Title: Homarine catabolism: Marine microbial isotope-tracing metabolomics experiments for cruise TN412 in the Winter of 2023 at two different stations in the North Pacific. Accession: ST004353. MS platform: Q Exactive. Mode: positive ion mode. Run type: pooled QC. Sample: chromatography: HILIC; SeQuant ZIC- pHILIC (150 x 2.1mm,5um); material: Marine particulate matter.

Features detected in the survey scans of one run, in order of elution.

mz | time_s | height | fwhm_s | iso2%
318.900 | 383 | 5.3e4 | 16 | -
150.027 | 383 | 4.1e4 | 33 | -
168.088 | 384 | 5.1e4 | 15 | -
296.918 | 384 | 4.8e4 | 19 | -
78.035 | 384 | 4.0e4 | 15 | -
100.079 | 385 | 1.4e5 | 17 | -
147.076 | 385 | 8.9e4 | 17 | -
166.975 | 385 | 5.4e4 | 51 | -
140.055 | 386 | 8.0e4 | 17 | -
142.069 | 386 | 7.2e4 | 22 | -
107.967 | 386 | 4.3e4 | 7 | -
492.324 | 386 | 3.9e4 | 5 | -
335.158 | 386 | 3.6e4 | 60 | -
112.062 | 387 | 1.6e5 | 14 | -
126.066 | 387 | 1.5e5 | 21 | -
103.055 | 387 | 8.6e4 | 21 | -
96.056 | 387 | 8.4e4 | 5 | -
97.040 | 387 | 8.3e4 | 15 | -
210.059 | 387 | 8.0e4 | 18 | -
85.052 | 387 | 7.4e4 | 5 | -
123.056 | 387 | 5.7e4 | 10 | -
343.296 | 387 | 5.6e4 | 13 | -
113.046 | 387 | 5.0e4 | 7 | -
210.050 | 387 | 4.8e4 | 11 | -
97.089 | 387 | 4.7e4 | 9 | -
217.107 | 387 | 4.6e4 | 26 | -
106.066 | 387 | 4.4e4 | 17 | -
107.061 | 387 | 4.0e4 | 15 | -
85.077 | 388 | 2.9e5 | 5 | -
72.081 | 388 | 2.0e5 | 28 | -
103.087 | 388 | 1.6e5 | 4 | -
261.121 | 388 | 1.2e5 | 114 | -
289.041 | 388 | 4.1e4 | 15 | -
70.041 | 388 | 3.3e4 | 7 | -
96.045 | 389 | 9.8e4 | 8 | -
127.073 | 390 | 9.7e4 | 23 | -
69.045 | 390 | 5.3e4 | 13 | -
89.060 | 390 | 4.8e4 | 14 | -
158.118 | 391 | 2.1e5 | 20 | -
137.046 | 391 | 1.5e5 | 8 | -
212.074 | 391 | 1.1e5 | 11 | -
228.069 | 391 | 8.9e4 | 38 | -
121.084 | 391 | 8.5e4 | 24 | -
124.039 | 391 | 7.8e4 | 42 | -
111.092 | 391 | 7.7e4 | 7 | -
405.200 | 391 | 7.3e4 | 70 | -
159.022 | 391 | 4.6e4 | 13 | -
73.040 | 391 | 4.4e4 | 15 | -
122.097 | 391 | 4.3e4 | 24 | -
73.066 | 391 | 3.5e4 | 20 | -
144.928 | 391 | 3.5e4 | 20 | -
114.128 | 391 | 3.1e4 | 51 | -
100.113 | 392 | 1.1e5 | 62 | -
152.082 | 392 | 5.1e4 | 11 | -
226.180 | 392 | 4.8e4 | 17 | -
198.185 | 392 | 4.6e4 | 67 | -
189.073 | 392 | 7.7e4 | 21 | -
102.067 | 392 | 5.1e4 | 9 | -
108.056 | 392 | 3.7e4 | 18 | -
149.082 | 392 | 3.1e4 | 13 | -
158.154 | 392 | 3.0e4 | 83 | -
98.061 | 392 | 2.9e4 | 9 | -
248.170 | 393 | 7.5e4 | 37 | -
311.021 | 393 | 6.2e4 | 16 | -
166.073 | 393 | 3.2e4 | 13 | -
100.076 | 394 | 1.7e5 | 93 | -
111.805 | 394 | 5.3e4 | 35 | -
216.095 | 394 | 5.1e4 | 22 | -
112.421 | 394 | 4.9e4 | 10 | -
84.045 | 394 | 3.1e4 | 14 | -
174.137 | 395 | 1.6e5 | 19 | -
128.131 | 395 | 1.2e5 | 16 | -
105.070 | 395 | 4.0e4 | 25 | -
126.092 | 395 | 3.6e4 | 77 | -
118.123 | 396 | 2.4e5 | 21 | -
316.189 | 396 | 9.2e4 | 33 | -
384.359 | 396 | 5.1e4 | 5 | -
171.138 | 396 | 3.3e4 | 77 | -
315.301 | 397 | 6.3e4 | 39 | -
140.107 | 397 | 4.2e4 | 46 | -
120.056 | 397 | 3.9e4 | 14 | -
380.875 | 397 | 3.9e4 | 36 | -
159.031 | 397 | 3.8e4 | 29 | -
215.089 | 397 | 3.5e4 | 6 | -
163.098 | 397 | 3.5e4 | 9 | -
128.071 | 397 | 3.5e4 | 34 | -
217.089 | 398 | 5.0e4 | 19 | -
115.095 | 399 | 4.7e4 | 41 | -
310.311 | 399 | 4.1e4 | 40 | -
119.126 | 400 | 3.1e4 | 7 | -
142.086 | 401 | 1.0e5 | 73 | -
275.075 | 401 | 7.1e4 | 26 | -
366.373 | 401 | 3.3e4 | 37 | -
218.139 | 403 | 7.6e4 | 19 | -
365.207 | 403 | 4.2e4 | 29 | -
334.944 | 403 | 4.1e4 | 26 | -
492.324 | 403 | 3.4e4 | 26 | -
313.144 | 404 | 3.8e4 | 23 | -
137.046 | 404 | 2.8e5 | 18 | -
241.004 | 405 | 4.5e4 | 46 | -
199.169 | 405 | 4.0e4 | 43 | -
219.048 | 405 | 3.1e4 | 34 | -
112.421 | 406 | 4.3e4 | 8 | -
147.080 | 406 | 3.6e4 | 47 | -
174.113 | 406 | 2.9e4 | 42 | -
178.123 | 407 | 7.6e4 | 71 | -
105.045 | 407 | 4.0e4 | 24 | -
173.079 | 407 | 3.0e4 | 8 | -
330.060 | 408 | 4.1e4 | 40 | -
140.959 | 408 | 4.1e4 | 23 | -
340.348 | 408 | 4.0e4 | 62 | -
160.023 | 408 | 3.6e4 | 30 | -
164.136 | 408 | 3.4e4 | 42 | -
199.181 | 408 | 3.1e4 | 25 | -
186.113 | 409 | 6.1e4 | 19 | -
257.267 | 409 | 4.6e4 | 51 | -
96.081 | 410 | 8.1e4 | 80 | -
205.155 | 410 | 3.2e4 | 21 | -
285.298 | 411 | 3.2e4 | 27 | -
97.077 | 412 | 1.8e5 | 4 | -
140.082 | 412 | 1.6e5 | 4 | -
102.067 | 412 | 1.0e5 | 4 | -
85.077 | 412 | 1.0e5 | 4 | -
114.066 | 412 | 6.3e4 | 6 | -
112.421 | 413 | 3.7e4 | 21 | -
246.145 | 415 | 3.1e4 | 18 | -
180.952 | 415 | 3.0e4 | 17 | -
193.127 | 415 | 3.7e4 | 22 | -
226.937 | 415 | 3.6e4 | 7 | -
149.082 | 416 | 2.0e5 | 4 | -
164.093 | 416 | 1.6e5 | 7 | -
175.098 | 416 | 1.4e5 | 9 | -
202.109 | 416 | 1.4e5 | 8 | -
108.056 | 416 | 1.2e5 | 7 | -
153.077 | 416 | 1.1e5 | 9 | -
139.087 | 416 | 7.1e4 | 9 | -
98.061 | 416 | 5.6e4 | 11 | -
135.067 | 416 | 5.6e4 | 6 | -
173.082 | 416 | 4.8e4 | 7 | -
154.086 | 416 | 3.5e4 | 52 | -
107.061 | 416 | 3.4e4 | 11 | -
89.108 | 417 | 3.5e4 | 40 | -
85.077 | 419 | 2.9e5 | 4 | -
116.082 | 419 | 2.8e5 | 7 | -
86.061 | 419 | 2.7e5 | 84 | -
170.093 | 419 | 2.7e5 | 6 | -
128.082 | 419 | 2.7e5 | 4 | -
141.077 | 419 | 2.6e5 | 6 | -
167.093 | 419 | 2.4e5 | 5 | -
156.077 | 419 | 2.4e5 | 3 | -
99.067 | 419 | 2.4e5 | 9 | -
166.098 | 419 | 2.2e5 | 7 | -
87.092 | 419 | 2.1e5 | 5 | -
131.082 | 419 | 2.1e5 | 8 | -
114.067 | 419 | 2.0e5 | 5 | -
193.109 | 419 | 2.0e5 | 7 | -
139.098 | 419 | 2.0e5 | 8 | -
165.114 | 419 | 1.9e5 | 4 | -
152.082 | 419 | 1.9e5 | 8 | -
127.087 | 419 | 1.8e5 | 6 | -
165.077 | 419 | 1.8e5 | 6 | -
220.119 | 419 | 1.7e5 | 6 | -
103.087 | 419 | 1.7e5 | 6 | -
138.066 | 419 | 1.6e5 | 6 | -
178.109 | 419 | 1.5e5 | 6 | -
126.103 | 419 | 1.5e5 | 8 | -
143.082 | 419 | 1.4e5 | 7 | -
168.113 | 419 | 1.4e5 | 7 | -
111.092 | 419 | 1.3e5 | 6 | -
100.040 | 419 | 1.3e5 | 4 | -
87.056 | 419 | 1.2e5 | 4 | -
195.088 | 419 | 1.2e5 | 4 | -
100.051 | 419 | 1.2e5 | 6 | -
182.103 | 419 | 1.1e5 | 29 | -
195.123 | 419 | 1.1e5 | 4 | -
144.076 | 419 | 9.9e4 | 6 | -
129.066 | 419 | 9.0e4 | 8 | -
155.082 | 419 | 8.8e4 | 14 | -
138.103 | 419 | 8.7e4 | 6 | -
129.103 | 419 | 8.5e4 | 6 | -
188.092 | 419 | 8.3e4 | 10 | -
234.135 | 419 | 8.1e4 | 4 | -
157.097 | 419 | 7.8e4 | 6 | -
96.056 | 419 | 7.2e4 | 8 | -
233.114 | 419 | 7.1e4 | 7 | -
139.062 | 419 | 6.2e4 | 6 | -
117.103 | 419 | 6.1e4 | 7 | -
205.119 | 419 | 5.9e4 | 9 | -
127.050 | 419 | 5.6e4 | 11 | -
198.124 | 419 | 5.3e4 | 6 | -
91.051 | 419 | 5.2e4 | 7 | -
186.124 | 419 | 4.8e4 | 10 | -
88.051 | 419 | 4.8e4 | 39 | -
263.125 | 419 | 4.2e4 | 13 | -
162.077 | 419 | 4.1e4 | 9 | -
125.090 | 419 | 3.6e4 | 55 | -
262.144 | 419 | 3.4e4 | 41 | -
105.069 | 419 | 3.4e4 | 6 | -
244.119 | 419 | 3.4e4 | 9 | -
187.058 | 420 | 3.6e4 | 20 | -
130.159 | 422 | 2.0e5 | 35 | -
113.110 | 422 | 1.5e5 | 20 | -
355.935 | 422 | 3.8e4 | 45 | -
174.132 | 422 | 3.3e4 | 17 | -
381.298 | 422 | 3.3e4 | 6 | -
256.166 | 423 | 6.7e4 | 89 | -
213.094 | 423 | 5.0e4 | 58 | -
424.264 | 423 | 3.5e4 | 21 | -
170.118 | 423 | 3.0e4 | 12 | -
121.106 | 424 | 3.1e4 | 12 | -
157.170 | 424 | 2.9e4 | 14 | -
225.207 | 426 | 1.4e5 | 79 | -
399.109 | 426 | 4.0e4 | 74 | -
168.069 | 426 | 3.7e4 | 10 | -
132.102 | 428 | 2.5e5 | 5 | -
172.097 | 429 | 4.8e4 | 40 | -
228.123 | 429 | 4.2e4 | 64 | -
246.145 | 429 | 3.4e4 | 31 | -
199.181 | 429 | 3.4e4 | 15 | -
355.368 | 429 | 2.9e4 | 33 | -
232.119 | 430 | 1.5e5 | 29 | -
340.882 | 430 | 6.1e4 | 119 | -
139.123 | 430 | 3.0e4 | 21 | -
175.002 | 431 | 4.2e4 | 13 | -
112.421 | 432 | 3.1e4 | 10 | -
62.982 | 433 | 2.8e5 | 72 | -
150.078 | 434 | 1.6e5 | 15 | -
160.025 | 434 | 3.2e4 | 13 | -
93.045 | 434 | 3.1e4 | 21 | -
138.043 | 435 | 1.7e5 | 16 | -
240.109 | 436 | 2.9e4 | 14 | -
137.082 | 437 | 1.7e5 | 6 | -
99.067 | 437 | 5.2e4 | 6 | -
144.928 | 437 | 3.9e4 | 20 | -
175.098 | 437 | 3.7e4 | 7 | -
198.099 | 437 | 3.4e4 | 10 | -
161.082 | 437 | 3.1e4 | 7 | -
96.089 | 438 | 2.8e5 | 32 | -
228.098 | 438 | 2.0e5 | 16 | -
250.080 | 438 | 1.1e5 | 17 | -
148.097 | 438 | 4.3e4 | 22 | -
146.980 | 439 | 1.1e5 | 67 | -
113.054 | 439 | 8.7e4 | 11 | -
60.058 | 439 | 3.5e4 | 36 | -
113.048 | 439 | 3.5e4 | 18 | -
89.108 | 439 | 3.4e4 | 19 | -
145.105 | 440 | 1.8e5 | 15 | -
128.071 | 440 | 3.2e4 | 23 | -
196.108 | 442 | 1.3e5 | 25 | -
229.101 | 442 | 3.0e4 | 11 | -
212.139 | 443 | 1.2e5 | 20 | -
199.181 | 444 | 3.5e4 | 11 | -
103.087 | 446 | 1.7e5 | 4 | -
207.171 | 446 | 9.8e4 | 11 | -
158.081 | 446 | 5.3e4 | 43 | -
94.546 | 446 | 3.4e4 | 7 | -
110.072 | 447 | 2.7e5 | 4 | -
122.072 | 447 | 2.5e5 | 4 | -
86.097 | 447 | 2.4e5 | 7 | -
154.098 | 447 | 2.0e5 | 6 | -
151.098 | 447 | 1.8e5 | 4 | -
113.071 | 447 | 1.6e5 | 4 | -
136.087 | 447 | 1.6e5 | 4 | -
141.077 | 447 | 1.6e5 | 6 | -
123.067 | 447 | 1.6e5 | 9 | -
155.093 | 447 | 1.5e5 | 9 | -
126.066 | 447 | 1.5e5 | 4 | -
156.077 | 447 | 1.5e5 | 5 | -
170.093 | 447 | 1.5e5 | 9 | -
117.066 | 447 | 1.4e5 | 4 | -
87.092 | 447 | 1.4e5 | 4 | -
99.067 | 447 | 1.2e5 | 5 | -
164.093 | 447 | 1.2e5 | 5 | -
167.093 | 447 | 1.2e5 | 6 | -
166.098 | 447 | 1.1e5 | 5 | -
165.114 | 447 | 1.1e5 | 4 | -
114.067 | 447 | 1.1e5 | 5 | -
138.066 | 447 | 1.1e5 | 4 | -
149.082 | 447 | 1.1e5 | 5 | -
128.082 | 447 | 1.1e5 | 5 | -
127.087 | 447 | 1.1e5 | 5 | -
152.082 | 447 | 1.0e5 | 5 | -
163.098 | 447 | 9.8e4 | 6 | -
193.109 | 447 | 9.7e4 | 5 | -
178.109 | 447 | 9.1e4 | 5 | -
111.092 | 447 | 8.3e4 | 11 | -
100.051 | 447 | 7.5e4 | 7 | -
144.077 | 447 | 7.3e4 | 4 | -
165.077 | 447 | 7.2e4 | 7 | -
176.093 | 447 | 6.6e4 | 13 | -
139.098 | 447 | 6.1e4 | 5 | -
109.076 | 447 | 5.9e4 | 21 | -
129.066 | 447 | 5.5e4 | 11 | -
148.087 | 447 | 5.1e4 | 10 | -
168.150 | 447 | 4.8e4 | 22 | -
99.092 | 447 | 4.5e4 | 6 | -
202.108 | 447 | 4.0e4 | 23 | -
204.124 | 447 | 4.0e4 | 10 | -
112.421 | 447 | 3.7e4 | 11 | -
96.056 | 447 | 3.1e4 | 14 | -
69.045 | 448 | 4.4e4 | 22 | -
286.148 | 448 | 4.2e4 | 23 | -
213.124 | 449 | 6.1e4 | 8 | -
282.030 | 449 | 3.7e4 | 36 | -
114.128 | 449 | 3.7e4 | 29 | -
221.144 | 449 | 2.9e4 | 6 | -
216.059 | 450 | 4.1e4 | 13 | -
139.123 | 450 | 3.0e4 | 6 | -
137.082 | 450 | 1.6e5 | 5 | -
133.099 | 450 | 6.1e4 | 18 | -
138.103 | 450 | 4.5e4 | 7 | -
215.088 | 450 | 3.9e4 | 12 | -
173.082 | 450 | 3.8e4 | 9 | -
492.324 | 450 | 3.4e4 | 14 | -
401.125 | 451 | 2.1e5 | 11 | -
384.110 | 451 | 1.5e5 | 18 | -
77.073 | 451 | 1.0e5 | 16 | -
326.057 | 451 | 9.5e4 | 17 | -
437.161 | 451 | 8.7e4 | 12 | -
382.083 | 451 | 5.3e4 | 17 | -
284.099 | 452 | 3.8e4 | 21 | -
226.108 | 452 | 3.1e4 | 20 | -
191.139 | 453 | 5.1e4 | 19 | -
98.985 | 453 | 4.3e4 | 45 | -
206.046 | 454 | 7.6e4 | 13 | -
104.107 | 454 | 3.3e4 | 14 | -
124.049 | 455 | 3.0e4 | 6 | -
355.368 | 457 | 3.6e4 | 8 | -
113.048 | 458 | 1.6e5 | 7 | -
95.025 | 458 | 1.1e5 | 32 | -
234.918 | 459 | 2.4e5 | 136 | -
223.094 | 459 | 9.4e4 | 8 | -
73.066 | 459 | 3.5e4 | 17 | -
134.033 | 460 | 2.5e5 | 12 | -
113.048 | 461 | 1.4e5 | 6 | -
158.101 | 461 | 1.4e5 | 16 | -
345.121 | 461 | 3.0e4 | 8 | -
160.097 | 462 | 2.2e5 | 12 | -
89.108 | 462 | 3.5e4 | 19 | -
106.087 | 465 | 1.9e5 | 21 | -
82.538 | 465 | 3.7e4 | 32 | -
152.071 | 466 | 2.9e5 | 16 | 16
100.025 | 466 | 4.1e4 | 31 | -
140.046 | 466 | 3.7e4 | 12 | -
130.086 | 467 | 1.1e5 | 18 | -
101.071 | 468 | 2.7e5 | 4 | -
137.082 | 468 | 2.5e5 | 4 | -
140.082 | 468 | 2.4e5 | 4 | -
122.071 | 468 | 2.1e5 | 7 | -
123.067 | 468 | 1.6e5 | 4 | -
179.093 | 468 | 1.3e5 | 4 | -
126.066 | 468 | 1.3e5 | 8 | -
151.098 | 468 | 1.2e5 | 4 | -
154.098 | 468 | 1.1e5 | 10 | -
156.077 | 468 | 1.0e5 | 6 | -
136.087 | 468 | 9.6e4 | 16 | -
163.098 | 468 | 9.6e4 | 4 | -
128.082 | 468 | 9.4e4 | 7 | -
152.082 | 468 | 9.1e4 | 7 | -
149.082 | 468 | 9.1e4 | 7 | -
99.067 | 468 | 8.8e4 | 6 | -
208.120 | 468 | 8.1e4 | 6 | -
165.077 | 468 | 8.0e4 | 8 | -
217.120 | 468 | 8.0e4 | 6 | -
193.108 | 468 | 7.8e4 | 6 | -
141.077 | 468 | 7.5e4 | 7 | -
176.093 | 468 | 7.1e4 | 9 | -
194.103 | 468 | 7.1e4 | 10 | -
164.093 | 468 | 6.8e4 | 7 | -
220.119 | 468 | 6.8e4 | 6 | -
206.104 | 468 | 6.8e4 | 7 | -
142.061 | 468 | 6.5e4 | 5 | -
175.098 | 468 | 6.5e4 | 10 | -
161.082 | 468 | 6.1e4 | 7 | -
202.109 | 468 | 6.0e4 | 8 | -
100.051 | 468 | 5.7e4 | 12 | -
178.109 | 468 | 5.7e4 | 11 | -
169.108 | 468 | 5.6e4 | 11 | -
170.092 | 468 | 5.6e4 | 12 | -
292.908 | 468 | 5.1e4 | 34 | -
114.067 | 468 | 5.1e4 | 13 | -
218.104 | 468 | 5.1e4 | 7 | -
148.087 | 468 | 4.3e4 | 7 | -
164.082 | 468 | 4.3e4 | 9 | -
257.151 | 468 | 4.1e4 | 28 | -
173.082 | 468 | 3.9e4 | 7 | -
217.069 | 468 | 3.9e4 | 25 | -
60.058 | 468 | 3.2e4 | 9 | -
191.093 | 468 | 3.1e4 | 7 | -
188.093 | 468 | 3.0e4 | 7 | -
174.113 | 469 | 6.2e4 | 15 | -
252.025 | 469 | 5.1e4 | 74 | -
310.311 | 469 | 3.6e4 | 20 | -
109.102 | 470 | 3.6e4 | 78 | -
355.935 | 470 | 3.6e4 | 25 | -
173.129 | 471 | 1.7e5 | 20 | -
380.875 | 471 | 4.1e4 | 13 | -
180.008 | 471 | 3.3e4 | 6 | -
102.067 | 472 | 1.0e5 | 4 | -
117.066 | 472 | 9.6e4 | 12 | -
